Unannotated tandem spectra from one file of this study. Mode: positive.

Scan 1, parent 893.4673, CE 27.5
mz=893.4745 intensity=100 | mz=807.3950 intensity=31 | mz=723.3897 intensity=8 | mz=765.3859 intensity=5 | mz=557.2005 intensity=4 | mz=875.4840 intensity=4 | mz=67.0551 intensity=4 | mz=301.0903 intensity=4 | mz=85.0293 intensity=3 | mz=525.2325 intensity=3

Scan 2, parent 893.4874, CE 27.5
mz=723.3920 intensity=100 | mz=893.4865 intensity=29 | mz=413.1783 intensity=14 | mz=551.2828 intensity=9 | mz=67.0536 intensity=6 | mz=109.0997 intensity=6 | mz=541.2274 intensity=6 | mz=85.0274 intensity=5 | mz=779.4131 intensity=5 | mz=97.0272 intensity=5

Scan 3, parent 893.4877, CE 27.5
mz=723.3922 intensity=100 | mz=893.4867 intensity=28 | mz=413.1783 intensity=13 | mz=551.2830 intensity=11 | mz=109.1000 intensity=7 | mz=541.2271 intensity=5 | mz=67.0538 intensity=5 | mz=333.2042 intensity=4 | mz=81.0692 intensity=4 | mz=85.0276 intensity=4

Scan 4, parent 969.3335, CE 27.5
mz=229.0382 intensity=100 | mz=659.2062 intensity=72 | mz=247.0488 intensity=42 | mz=98.9758 intensity=39 | mz=211.0276 intensity=38 | mz=187.0277 intensity=22 | mz=116.9861 intensity=15 | mz=205.0383 intensity=14 | mz=161.0121 intensity=11 | mz=367.0907 intensity=10

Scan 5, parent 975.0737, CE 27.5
mz=975.0715 intensity=100 | mz=510.9994 intensity=9 | mz=277.0341 intensity=7 | mz=485.0182 intensity=5 | mz=259.0245 intensity=4 | mz=278.0389 intensity=4 | mz=691.0598 intensity=4 | mz=279.0408 intensity=4 | mz=429.0348 intensity=3 | mz=553.0146 intensity=3

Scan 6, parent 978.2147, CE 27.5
mz=153.0183 intensity=100 | mz=481.0977 intensity=29 | mz=209.0445 intensity=13 | mz=293.0655 intensity=12 | mz=275.0550 intensity=10 | mz=181.0496 intensity=8 | mz=213.0393 intensity=5 | mz=143.0340 intensity=5 | mz=85.0291 intensity=4 | mz=233.0444 intensity=4

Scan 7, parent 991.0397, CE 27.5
mz=991.0417 intensity=100 | mz=707.0403 intensity=85 | mz=482.9880 intensity=57 | mz=526.9766 intensity=51 | mz=500.9981 intensity=51 | mz=689.0306 intensity=48 | mz=394.9928 intensity=46 | mz=242.9816 intensity=35 | mz=629.0090 intensity=34 | mz=454.9925 intensity=29

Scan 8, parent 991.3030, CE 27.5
mz=681.1762 intensity=100 | mz=449.0818 intensity=13 | mz=243.0027 intensity=11 | mz=329.0394 intensity=11 | mz=319.0187 intensity=11 | mz=287.0288 intensity=10 | mz=431.0718 intensity=9 | mz=261.0133 intensity=9 | mz=216.9871 intensity=8 | mz=285.0141 intensity=8

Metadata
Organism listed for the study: Bergenia purpurascens
MS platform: Q Exactive
Study: Reference metabolome of Bergenia purpurascens, several tissues, redundant spectra removed
